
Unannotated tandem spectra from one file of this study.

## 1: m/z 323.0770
strong (>30%): 255.0640 273.0770
medium (5-30%): 95.0487 123.0431 151.0383 153.0187 179.0329 227.0709
weak (<5%): 107.0484 245.0811
